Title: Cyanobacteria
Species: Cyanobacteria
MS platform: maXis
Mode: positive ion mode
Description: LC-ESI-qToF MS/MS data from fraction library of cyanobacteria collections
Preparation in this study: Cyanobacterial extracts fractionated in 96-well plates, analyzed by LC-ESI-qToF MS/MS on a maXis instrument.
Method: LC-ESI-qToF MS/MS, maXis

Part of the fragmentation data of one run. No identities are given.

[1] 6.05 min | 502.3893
256.1697 <100.0>
484.3409 <68.8>
466.3310 <57.3>
452.3163 <30.9>
485.3434 <30.9>
467.3323 <28.0>
257.1743 <23.4>
239.1448 <22.7>
453.3179 <16.8>
434.3105 <14.9>

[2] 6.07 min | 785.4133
409.1794 <100.0>
485.2005 <85.3>
295.1147 <82.6>
595.2709 <79.8>
395.1685 <78.9>
313.1221 <73.4>
509.2340 <64.2>
585.2471 <62.8>
385.1471 <60.1>
495.2128 <57.8>

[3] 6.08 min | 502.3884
256.1693 <100.0>
484.3417 <94.8>
466.3321 <72.6>
467.3338 <34.6>
239.1408 <34.1>
485.3433 <32.5>
452.3174 <29.5>
434.3044 <21.0>
486.3523 <18.6>
257.1732 <17.9>

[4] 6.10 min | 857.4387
295.1103 <100.0>
485.1996 <100.0>
481.2006 <99.1>
495.2180 <91.2>
524.3324 <81.5>
309.1310 <76.1>
299.1073 <71.7>
471.1870 <70.8>
567.2362 <70.8>
467.1930 <69.9>

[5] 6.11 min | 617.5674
320.2569 <100.0>
321.2585 <27.4>
578.1427 <12.8>
149.0235 <11.9>
322.2527 <11.0>
341.1759 <8.9>
193.0523 <8.6>
577.1332 <8.4>
613.2723 <8.4>
221.1501 <7.9>

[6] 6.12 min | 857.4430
471.1854 <100.0>
495.2205 <97.3>
571.2373 <91.6>
485.1987 <84.9>
281.0983 <80.7>
395.1691 <64.9>
309.1304 <58.9>
753.3311 <58.9>
667.2914 <58.5>
409.1928 <54.7>

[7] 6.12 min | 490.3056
203.0956 <100.0>
223.0328 <84.3>
457.2343 <84.3>
198.1299 <78.5>
327.1826 <75.7>
132.0854 <72.9>
360.1587 <67.1>
323.1888 <65.7>
488.1996 <65.7>
171.1058 <64.3>

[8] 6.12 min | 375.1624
293.2091 <100.0>
373.2332 <34.0>
373.1334 <15.1>
185.0653 <12.0>
294.2163 <12.0>
351.1265 <10.3>
295.2083 <10.0>
347.0518 <9.5>
328.0433 <8.9>
161.1405 <8.7>

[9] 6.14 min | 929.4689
253.2163 <100.0>
367.1414 <66.7>
453.1721 <62.5>
643.2596 <48.2>
281.0962 <44.4>
927.3103 <44.4>
815.3268 <42.6>
567.2361 <40.8>
825.3501 <40.3>
595.2688 <36.1>

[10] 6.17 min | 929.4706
481.2041 <100.0>
567.2393 <99.4>
739.3127 <72.9>
281.1002 <70.0>
557.2217 <68.8>
653.2833 <68.2>
825.3383 <65.6>
927.3025 <58.0>
309.1273 <55.3>
367.1362 <50.9>

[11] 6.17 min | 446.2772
296.1314 <100.0>
380.1481 <100.0>
405.9726 <98.4>
321.2632 <91.8>
392.7196 <90.2>
385.2709 <85.3>
289.1398 <83.6>
333.1879 <77.1>
437.2021 <77.1>
226.9874 <75.4>

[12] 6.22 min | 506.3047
482.1239 <100.0>
338.2114 <93.5>
476.1938 <91.8>
176.0496 <88.5>
456.1250 <86.9>
182.0133 <85.2>
205.1651 <82.0>
151.0750 <80.3>
165.1252 <80.3>
212.1436 <80.3>

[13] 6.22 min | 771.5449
125.0975 <100.0>
229.0243 <89.0>
180.0856 <84.3>
320.8354 <84.3>
655.3411 <82.8>
361.2350 <76.5>
369.1971 <75.0>
632.7139 <75.0>
706.1752 <73.4>
398.1936 <71.9>

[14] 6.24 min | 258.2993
256.3009 <100.0>
256.2627 <29.0>
60.0873 <17.3>
207.1743 <16.6>
121.0994 <14.0>
122.1066 <13.5>
222.1090 <12.8>
172.0697 <12.6>
256.1759 <12.6>
239.1371 <12.4>

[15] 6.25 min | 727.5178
361.2296 <100.0>
369.1708 <89.2>
362.3097 <84.6>
127.0726 <81.5>
201.0925 <81.5>
725.4540 <81.5>
199.0943 <76.9>
357.1882 <76.9>
569.3757 <73.8>
635.1935 <73.8>

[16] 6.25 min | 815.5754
226.9541 <100.0>
412.2263 <80.9>
504.1409 <80.9>
252.1376 <79.4>
546.2826 <70.6>
798.3209 <69.2>
813.5130 <69.2>
176.0680 <67.7>
769.4138 <67.7>
773.3929 <67.7>

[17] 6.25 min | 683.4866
363.1851 <100.0>
373.7076 <86.9>
193.0591 <80.3>
200.0977 <80.3>
419.2248 <80.3>
322.1835 <77.0>
359.1615 <75.4>
76.8835 <73.7>
259.1688 <73.7>
284.1869 <73.7>

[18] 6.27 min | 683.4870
361.2339 <100.0>
594.7552 <44.3>
351.1963 <39.7>
489.2979 <39.7>
681.3923 <38.9>
570.5441 <38.2>
186.0921 <37.4>
395.2347 <37.4>
408.2201 <36.7>
628.7055 <36.7>

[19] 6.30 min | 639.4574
361.2307 <100.0>
176.0601 <82.3>
123.0076 <67.1>
636.2463 <67.1>
158.9624 <65.8>
360.9588 <62.0>
244.9664 <60.7>
337.1618 <60.7>
227.1010 <58.2>
199.1000 <57.0>

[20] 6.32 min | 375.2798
301.1408 <100.0>
190.0119 <13.3>
373.2396 <11.5>
153.9872 <10.7>
137.0594 <10.3>
123.0783 <10.0>
177.0836 <10.0>
260.0722 <9.8>
205.0882 <9.6>
161.1352 <9.0>

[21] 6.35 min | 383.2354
301.1398 <100.0>
302.1395 <92.8>
381.2788 <84.0>
303.1435 <56.0>
316.1901 <45.6>
123.0805 <44.8>
160.9988 <42.4>
337.2022 <42.4>
140.0574 <40.8>
264.0190 <40.8>

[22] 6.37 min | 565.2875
521.2123 <100.0>
550.2216 <96.7>
522.2202 <46.6>
286.3110 <44.7>
301.1435 <42.3>
551.2209 <41.3>
547.2355 <39.0>
536.2526 <38.5>
519.2512 <36.6>
253.1530 <27.4>

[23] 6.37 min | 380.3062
301.1415 <100.0>
302.1454 <17.7>
303.1493 <5.5>
214.1782 <5.0>
295.1936 <4.6>
362.3023 <4.3>
95.0939 <4.2>
242.2195 <4.2>

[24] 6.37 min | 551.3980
259.1197 <100.0>
549.2719 <95.5>
519.6594 <70.8>
348.0675 <69.7>
369.2055 <66.3>
109.1017 <61.8>
212.1292 <59.5>
370.2040 <58.4>
507.2512 <56.2>
483.1293 <55.1>

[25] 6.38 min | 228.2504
190.0985 <100.0>
176.1500 <96.8>
155.1077 <90.5>
184.9702 <88.9>
193.1584 <82.5>
121.0657 <81.0>
133.0979 <79.4>
172.1612 <77.8>
191.0764 <76.2>
207.1278 <69.9>

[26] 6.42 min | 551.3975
549.2659 <100.0>
489.2491 <19.8>
461.2487 <12.1>
490.2448 <11.0>
369.1993 <8.9>
341.2068 <7.5>
392.2499 <7.1>
465.2447 <6.8>
142.0757 <5.9>
342.2145 <5.8>

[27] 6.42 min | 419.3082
317.1712 <100.0>
125.0597 <65.9>
234.1326 <65.9>
153.0526 <61.4>
175.1109 <61.4>
409.0892 <60.2>
189.0847 <56.8>
127.0771 <54.6>
417.7473 <54.6>
335.1917 <52.3>

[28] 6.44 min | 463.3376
244.9699 <100.0>
219.0957 <88.7>
134.0959 <64.1>
242.9765 <43.5>
337.1611 <27.0>
143.0255 <26.2>
215.0898 <24.3>
253.1069 <23.8>
243.9754 <23.6>
208.9951 <22.0>

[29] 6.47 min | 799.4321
506.3236 <100.0>
609.2881 <78.4>
496.2248 <56.0>
423.1933 <54.1>
482.1943 <54.1>
337.1650 <51.6>
309.1299 <47.1>
499.2141 <47.1>
399.1631 <44.6>
609.3890 <43.3>

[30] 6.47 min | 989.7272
506.3226 <100.0>
507.3257 <28.0>
506.2632 <17.0>
507.2656 <12.3>
508.2589 <7.9>
509.2608 <7.5>
508.3323 <5.6>

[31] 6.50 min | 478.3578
434.2558 <100.0>
449.2864 <41.8>
329.2053 <37.5>
476.3018 <37.5>
435.2667 <32.3>
447.0668 <29.7>
188.9207 <23.3>
260.1535 <22.0>
199.8166 <21.6>
428.1666 <21.6>

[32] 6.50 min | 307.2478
305.1617 <100.0>
121.1006 <76.4>
305.2024 <68.0>
135.1189 <65.6>
291.2664 <60.3>
230.1461 <45.0>
207.1423 <44.3>
298.1551 <42.0>
150.1057 <41.2>
287.1908 <38.2>

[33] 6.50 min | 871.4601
395.1713 <100.0>
481.2061 <67.2>
506.3233 <63.9>
495.2144 <62.7>
309.1286 <59.9>
299.1118 <57.1>
595.2748 <52.0>
855.2744 <51.4>
381.1514 <50.3>
509.2343 <50.3>

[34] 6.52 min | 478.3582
434.2569 <100.0>
449.2843 <42.0>
329.1964 <40.6>
462.2012 <21.9>
122.0232 <20.5>
229.0367 <20.5>
286.1429 <20.1>
173.1366 <19.8>
166.0394 <18.7>
420.2404 <18.7>

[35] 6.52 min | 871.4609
299.1043 <100.0>
446.2416 <81.4>
495.2148 <78.9>
509.2287 <78.2>
381.1578 <71.1>
855.2736 <69.2>
767.3276 <68.6>
581.2515 <59.6>
423.2090 <53.2>
147.0448 <49.4>

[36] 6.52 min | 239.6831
218.1347 <100.0>
225.1454 <62.4>
204.1227 <53.9>
157.0892 <42.4>
162.9745 <38.8>
144.0703 <38.2>
207.0477 <37.6>
151.0897 <37.0>
227.1313 <34.5>
163.1521 <29.7>

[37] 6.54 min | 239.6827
225.1450 <100.0>
165.1027 <53.1>
197.0257 <38.6>
181.0938 <33.9>
204.1198 <30.2>
143.0706 <27.6>
196.1181 <27.6>
214.1204 <27.6>
160.9887 <27.1>
230.0977 <26.1>

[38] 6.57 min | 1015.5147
567.2421 <100.0>
739.3088 <77.8>
309.1308 <67.8>
911.3853 <64.9>
453.1775 <63.4>
729.2953 <58.4>
281.0985 <57.5>
825.3501 <44.1>
539.2112 <43.1>
395.1649 <39.6>

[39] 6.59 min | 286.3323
284.3326 <100.0>
233.1445 <75.7>
141.0484 <71.6>
250.1515 <63.5>
185.1140 <56.8>
236.1224 <56.8>
255.2028 <56.8>
268.3142 <55.4>
183.1133 <52.7>
229.0729 <52.7>

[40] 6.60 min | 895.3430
776.2137 <100.0>
893.2430 <91.3>
538.7662 <79.7>
707.4459 <79.7>
637.2628 <75.3>
854.9587 <75.3>
175.1112 <72.4>
216.9266 <71.0>
471.7216 <69.5>
538.2721 <68.1>

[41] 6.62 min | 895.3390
375.2505 <100.0>
893.2484 <74.7>
544.5222 <69.6>
133.0292 <68.3>
205.1624 <64.5>
879.2997 <64.5>
876.4681 <63.3>
881.2805 <63.3>
173.0581 <62.0>
484.3377 <62.0>

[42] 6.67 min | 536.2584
437.2569 <100.0>
270.3170 <84.1>
221.0907 <81.0>
344.1112 <81.0>
525.7750 <79.4>
487.2857 <76.2>
150.1035 <74.6>
497.3210 <74.6>
533.2615 <74.6>
389.1753 <71.5>

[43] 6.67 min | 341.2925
301.1443 <100.0>
87.0614 <95.8>
339.2487 <88.9>
265.1751 <80.5>
318.1647 <79.1>
222.1245 <73.6>
165.0744 <68.1>
187.1148 <61.1>
237.1021 <61.1>
302.1481 <61.1>

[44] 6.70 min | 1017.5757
520.2430 <100.0>
521.2472 <33.4>
522.2379 <25.9>
523.2478 <12.5>
1015.4521 <5.9>
403.1886 <5.5>
538.1492 <5.3>
158.9706 <4.4>
327.1322 <4.2>
853.1218 <4.2>

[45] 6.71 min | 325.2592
167.1415 <100.0>
153.1392 <77.5>
286.3046 <75.5>
323.2518 <61.8>
307.2656 <59.8>
322.1059 <57.8>
107.0849 <53.9>
211.1078 <53.0>
281.1901 <53.0>
259.1279 <52.0>

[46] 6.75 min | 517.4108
485.2761 <100.0>
461.1077 <69.1>
310.1658 <64.9>
486.2804 <61.7>
191.1044 <59.6>
464.2579 <58.5>
164.0756 <57.4>
515.2559 <56.4>
213.1453 <55.3>
347.0520 <55.3>

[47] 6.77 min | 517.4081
373.2166 <100.0>
284.0201 <98.3>
391.0304 <95.1>
441.1352 <93.4>
485.2893 <93.4>
459.1997 <91.8>
330.7811 <83.6>
333.0541 <78.7>
457.2191 <78.7>
220.1833 <77.0>

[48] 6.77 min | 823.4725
397.1373 <100.0>
519.1483 <98.1>
467.2554 <94.3>
820.2733 <94.3>
821.3285 <94.3>
404.2871 <90.4>
449.0568 <90.4>
334.2099 <88.4>
288.9305 <84.6>
375.2545 <84.6>

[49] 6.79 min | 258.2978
256.2646 <100.0>
169.0243 <17.6>
240.2718 <17.6>
249.1493 <16.4>
119.0611 <16.2>
195.1390 <15.9>
111.1169 <15.0>
233.1176 <15.0>
243.2295 <14.8>
129.0231 <14.2>

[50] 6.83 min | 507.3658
490.1629 <100.0>
192.1080 <86.8>
505.2594 <76.9>
504.2411 <68.1>
221.0139 <65.9>
164.1035 <63.7>
504.2990 <63.7>
350.0836 <59.3>
293.2490 <57.1>
316.2370 <57.1>

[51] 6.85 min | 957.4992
430.9216 <100.0>
585.2587 <94.1>
667.3094 <90.6>
485.1997 <89.5>
381.1501 <88.3>
682.3036 <83.6>
757.3098 <83.6>
178.8253 <80.0>
309.1329 <80.0>
295.1192 <78.8>

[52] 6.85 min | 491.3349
436.2008 <100.0>
465.1244 <98.4>
417.1092 <96.9>
239.0272 <92.2>
198.1049 <89.0>
318.6797 <87.5>
265.1201 <84.3>
355.1877 <84.3>
424.1008 <82.8>
386.1313 <81.2>

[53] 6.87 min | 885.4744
499.2290 <100.0>
226.9489 <81.0>
781.3583 <81.0>
423.1944 <64.2>
395.1620 <62.1>
460.1596 <60.0>
467.1833 <57.9>
295.1143 <54.7>
568.2670 <54.7>
880.1672 <53.7>

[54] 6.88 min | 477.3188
475.3048 <100.0>
162.0816 <43.9>
140.0437 <41.9>
277.0745 <38.5>
137.0621 <36.5>
162.0441 <35.8>
365.1799 <35.2>
291.2113 <34.5>
346.2481 <34.5>
414.2299 <32.4>

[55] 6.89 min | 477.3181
353.8912 <100.0>
348.0349 <93.9>
434.2537 <92.4>
438.1830 <92.4>
140.0460 <83.3>
277.2169 <74.3>
398.0775 <74.3>
199.0544 <72.7>
401.2321 <72.7>
270.0774 <69.7>

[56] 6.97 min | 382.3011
131.0673 <100.0>
226.9606 <89.2>
330.6649 <83.1>
260.9277 <81.5>
283.1352 <80.0>
260.1954 <76.9>
266.0699 <75.3>
119.0870 <70.7>
104.9927 <69.2>
331.1970 <69.2>

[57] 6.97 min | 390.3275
262.1783 <100.0>
261.2063 <97.4>
302.2080 <76.8>
372.2871 <63.2>
303.2094 <46.3>
356.2944 <43.2>
250.1845 <42.1>
149.0326 <37.9>
263.1817 <33.2>
180.0138 <32.6>

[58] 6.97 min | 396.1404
218.1026 <100.0>
116.0531 <15.4>
172.1152 <14.1>
220.1031 <12.5>
219.1071 <10.4>
339.4206 <9.2>
357.1913 <9.2>
103.9311 <8.6>
207.0708 <8.2>
309.2235 <7.7>

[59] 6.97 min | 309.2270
307.2230 <100.0>
221.1560 <72.0>
190.0603 <68.0>
286.7662 <68.0>
271.1443 <65.3>
121.1106 <62.6>
91.0495 <61.3>
117.9562 <61.3>
150.0229 <60.0>
189.1561 <58.7>

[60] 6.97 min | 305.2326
172.1142 <100.0>
111.1175 <58.4>
157.1218 <33.1>
237.1171 <32.0>
249.1234 <32.0>
174.0333 <30.9>
285.2227 <30.9>
298.0934 <29.8>
167.1053 <29.2>
225.1147 <28.7>

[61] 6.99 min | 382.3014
317.2067 <100.0>
348.2843 <88.0>
305.2011 <60.2>
216.1127 <53.7>
277.1472 <50.0>
202.9342 <47.2>
192.0959 <45.4>
196.0237 <45.4>
172.1120 <43.5>
195.1248 <43.5>

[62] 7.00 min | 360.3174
328.2631 <100.0>
122.0980 <18.6>
329.2676 <17.6>
299.1978 <15.4>
300.1964 <14.6>
307.1459 <13.1>
105.0708 <12.9>
333.1664 <12.9>
178.0118 <10.9>
232.1279 <10.9>

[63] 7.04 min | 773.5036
646.3432 <100.0>
439.3022 <22.4>
470.2894 <22.0>
384.2458 <19.9>
274.1344 <19.6>
286.1064 <19.2>
317.1649 <18.9>
449.2464 <18.9>
731.8295 <18.5>
288.9169 <18.2>

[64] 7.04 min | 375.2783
172.1171 <100.0>
207.1712 <94.4>
313.0002 <92.5>
269.0222 <90.6>
238.9194 <88.7>
315.2008 <81.2>
141.9717 <79.3>
147.1150 <79.3>
305.1955 <79.3>
301.1488 <77.4>

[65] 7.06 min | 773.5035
646.3458 <100.0>
647.3492 <63.9>
403.2522 <32.1>
383.2305 <28.8>
550.3086 <27.1>
268.0939 <22.4>
549.2878 <22.1>
274.1378 <21.1>
409.2120 <21.1>
511.2850 <20.1>

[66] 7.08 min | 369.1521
256.1229 <100.0>
165.0702 <84.8>
166.0786 <79.8>
349.7597 <63.6>
279.0768 <58.6>
293.2065 <57.6>
366.2973 <57.6>
254.1108 <53.5>
234.9195 <52.5>
363.2205 <52.5>

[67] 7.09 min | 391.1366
389.2672 <100.0>
389.2292 <67.9>
262.1865 <10.8>
349.1853 <8.1>
372.2865 <7.1>
368.1788 <6.7>
237.1114 <6.6>
177.1264 <6.1>
193.0847 <5.9>
321.2461 <5.6>

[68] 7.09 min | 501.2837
441.2238 <100.0>
381.2020 <47.7>
321.1826 <32.9>
442.2263 <32.1>
413.2307 <32.0>
382.2049 <30.6>
311.1972 <11.9>
226.9510 <11.8>
162.1010 <9.9>
414.2381 <9.9>

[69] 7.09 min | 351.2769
349.1793 <100.0>
310.1835 <12.2>
215.1138 <11.9>
284.2920 <11.7>
93.0965 <11.2>
146.0623 <11.2>
282.1221 <11.0>
267.1523 <10.8>
333.2408 <10.8>
333.2764 <10.8>

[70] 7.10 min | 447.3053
335.1497 <100.0>
369.1186 <92.9>
426.3660 <84.3>
226.9580 <81.4>
399.2578 <80.0>
445.2548 <74.3>
428.3776 <70.0>
187.0578 <68.6>
427.3609 <68.6>
437.7317 <68.6>

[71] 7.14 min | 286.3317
284.3315 <100.0>
284.3003 <26.3>
220.9321 <17.8>
268.3022 <10.8>
224.2110 <9.6>
206.0047 <9.4>
246.1556 <9.3>
226.1315 <9.1>
245.0267 <9.0>
251.1977 <9.0>

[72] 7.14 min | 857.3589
839.2861 <100.0>
840.2891 <40.0>
702.2212 <28.9>
148.0503 <25.9>
737.2480 <23.5>
611.1781 <21.3>
719.2298 <21.0>
147.0427 <18.3>
837.2661 <17.7>
639.1641 <17.2>

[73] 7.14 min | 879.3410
877.2720 <100.0>
768.9703 <46.0>
205.0918 <42.7>
861.2579 <42.7>
559.3004 <41.9>
477.2361 <41.1>
191.1129 <38.7>
321.1715 <38.7>
395.1813 <38.7>
270.1465 <37.9>

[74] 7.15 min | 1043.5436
495.2144 <100.0>
481.2069 <85.5>
204.1184 <45.3>
858.5779 <44.5>
201.1273 <43.6>
930.3888 <42.7>
243.1056 <41.9>
940.4144 <41.9>
309.1333 <41.0>
282.1131 <40.2>

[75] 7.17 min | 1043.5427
682.3138 <100.0>
409.1813 <97.4>
843.3578 <95.7>
571.2324 <92.3>
567.2455 <71.8>
581.2551 <63.3>
767.3426 <60.7>
165.1286 <55.6>
839.3587 <55.6>
768.3547 <54.7>

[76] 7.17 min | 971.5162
300.2084 <100.0>
395.1752 <94.5>
671.2910 <66.7>
696.3381 <66.7>
381.1503 <62.2>
571.2353 <62.2>
195.1422 <55.0>
758.3399 <54.1>
437.2997 <51.3>
781.3709 <51.3>

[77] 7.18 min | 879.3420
877.2661 <100.0>
381.2020 <32.0>
679.1680 <31.0>
121.1067 <30.5>
416.1447 <27.6>
119.0505 <26.6>
849.2579 <25.6>
195.0782 <25.1>
552.2410 <25.1>
257.1912 <24.6>

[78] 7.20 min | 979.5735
501.2451 <100.0>
381.2044 <29.1>
502.2526 <28.7>
441.2253 <26.5>
321.1815 <26.5>
442.2275 <9.6>
382.2073 <8.5>
271.2025 <5.9>
322.1929 <5.8>
413.2337 <5.4>

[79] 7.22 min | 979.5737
501.2458 <100.0>
441.2219 <39.2>
381.2023 <35.2>
502.2474 <23.2>
321.1847 <17.9>
353.2065 <13.8>
413.2310 <10.2>
503.2491 <10.2>
271.2096 <9.9>
442.2380 <9.9>

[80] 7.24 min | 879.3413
877.2630 <100.0>
403.2472 <57.5>
759.2203 <23.3>
760.2141 <19.0>
287.1482 <15.6>
255.1275 <14.8>
314.3157 <14.0>
404.2528 <13.5>
876.3012 <12.3>
423.0986 <12.0>

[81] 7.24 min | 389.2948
371.2405 <100.0>
309.2107 <94.6>
249.1181 <87.3>
279.2058 <87.3>
348.2996 <83.7>
150.0259 <81.8>
248.1172 <81.8>
265.1694 <80.0>
321.1465 <80.0>
386.3474 <78.2>

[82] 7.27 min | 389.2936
311.2502 <100.0>
252.1076 <61.3>
266.2268 <54.1>
194.1622 <52.2>
149.0235 <50.5>
295.1371 <50.5>
162.0540 <49.5>
234.0944 <48.7>
311.1628 <48.7>
228.0390 <47.8>

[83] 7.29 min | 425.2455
365.1911 <100.0>
311.2553 <81.7>
254.0613 <49.7>
343.1901 <43.8>
320.0374 <42.6>
264.0604 <40.2>
358.7038 <34.9>
316.2237 <34.3>
369.2458 <33.7>
222.0244 <33.1>

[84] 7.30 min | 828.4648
425.2129 <100.0>
426.2168 <31.1>
365.1933 <16.7>
427.2190 <6.0>
281.1390 <5.2>
423.9873 <5.0>
151.1125 <4.3>

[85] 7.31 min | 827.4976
425.2142 <100.0>
426.2176 <20.8>
365.1917 <12.3>
427.2142 <4.3>

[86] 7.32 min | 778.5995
425.2144 <100.0>
376.3187 <54.1>
426.2161 <32.5>
226.9592 <26.5>
377.3214 <24.5>
365.1919 <20.0>
427.2152 <19.1>
377.2726 <16.0>
374.3017 <15.8>
379.3239 <10.7>

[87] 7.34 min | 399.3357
185.0807 <100.0>
259.1535 <97.7>
213.0721 <89.9>
129.0198 <86.1>
217.0416 <60.5>
273.0941 <41.1>
259.1897 <38.8>
363.2937 <38.0>
287.1585 <36.4>
203.2016 <35.7>

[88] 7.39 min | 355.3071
220.9301 <100.0>
279.2499 <65.9>
140.1481 <63.6>
115.0191 <61.3>
353.2047 <61.3>
158.8085 <60.2>
284.3002 <60.2>
285.1815 <57.9>
299.1935 <57.9>
312.3618 <57.9>

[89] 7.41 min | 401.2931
399.3075 <100.0>
234.0925 <12.9>
129.0162 <10.7>
175.1482 <8.3>
259.1572 <7.9>
248.9307 <7.6>
253.1966 <7.6>
371.3493 <7.6>
136.0956 <7.5>
339.1045 <7.5>

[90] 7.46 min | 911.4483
453.1727 <100.0>
367.1363 <77.9>
625.2416 <75.0>
368.1460 <74.3>
481.2051 <70.6>
309.1256 <61.8>
395.1660 <59.6>
540.2158 <58.1>
281.0989 <55.9>
859.2899 <50.8>

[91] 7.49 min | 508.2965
392.3110 <100.0>
506.2632 <90.0>
262.1752 <47.0>
506.3741 <15.2>
393.3168 <13.6>
164.1074 <11.0>
457.1465 <9.4>
121.0899 <9.0>
251.1810 <8.9>
192.1038 <8.7>

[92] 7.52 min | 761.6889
392.3134 <100.0>
393.3151 <16.7>
374.3026 <11.3>
236.1673 <10.9>
221.1740 <10.1>
276.1965 <9.5>
178.1193 <9.4>
262.1749 <7.7>
391.2974 <7.5>
290.2012 <6.4>

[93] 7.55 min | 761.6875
392.3134 <100.0>
262.1771 <61.4>
393.3138 <45.2>
263.1810 <9.9>
394.3118 <6.8>
261.1723 <6.1>
250.1791 <5.5>
374.2953 <5.2>
759.4703 <5.2>
206.1433 <4.6>

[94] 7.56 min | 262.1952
230.1183 <100.0>
253.9162 <87.7>
260.2826 <79.5>
133.9870 <78.1>
219.0963 <78.1>
161.0914 <75.4>
236.9387 <74.0>
226.1870 <72.6>
228.1153 <72.6>
121.1074 <68.5>

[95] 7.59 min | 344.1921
196.1137 <100.0>
139.1352 <25.6>
260.0742 <18.4>
180.1348 <16.8>
139.0669 <13.3>
172.0513 <12.0>
309.6744 <10.9>
291.2272 <10.7>
315.0939 <10.5>
341.2648 <10.1>

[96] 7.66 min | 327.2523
325.1612 <100.0>
284.1725 <95.4>
277.1919 <84.6>
135.1106 <83.1>
233.1916 <83.1>
292.1950 <81.5>
325.2150 <81.5>
325.2689 <81.5>
102.8775 <80.0>
199.1379 <80.0>

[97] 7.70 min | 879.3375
320.1535 <100.0>
534.2940 <80.3>
678.9774 <68.7>
553.7959 <62.8>
375.3164 <58.2>
876.7828 <55.9>
325.1683 <54.7>
298.2739 <51.2>
404.9095 <51.2>
454.8545 <51.2>

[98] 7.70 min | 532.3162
520.0354 <100.0>
289.1079 <96.8>
334.0660 <90.4>
379.6580 <85.5>
173.1037 <79.1>
135.1175 <74.2>
419.1346 <74.2>
462.8764 <74.2>
241.0970 <72.6>
172.0712 <71.0>

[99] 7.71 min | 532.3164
472.2600 <100.0>
530.3357 <57.0>
529.3383 <56.2>
449.2276 <53.1>
81.0462 <50.8>
93.0777 <50.0>
345.0696 <46.1>
492.7722 <46.1>
436.1280 <44.5>
404.0450 <43.7>

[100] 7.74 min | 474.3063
438.2996 <100.0>
293.0695 <73.6>
468.1093 <69.4>
383.7201 <68.1>
301.1777 <65.3>
471.3111 <65.3>
246.0813 <63.9>
472.3292 <63.9>
226.9467 <62.5>
237.1613 <62.5>
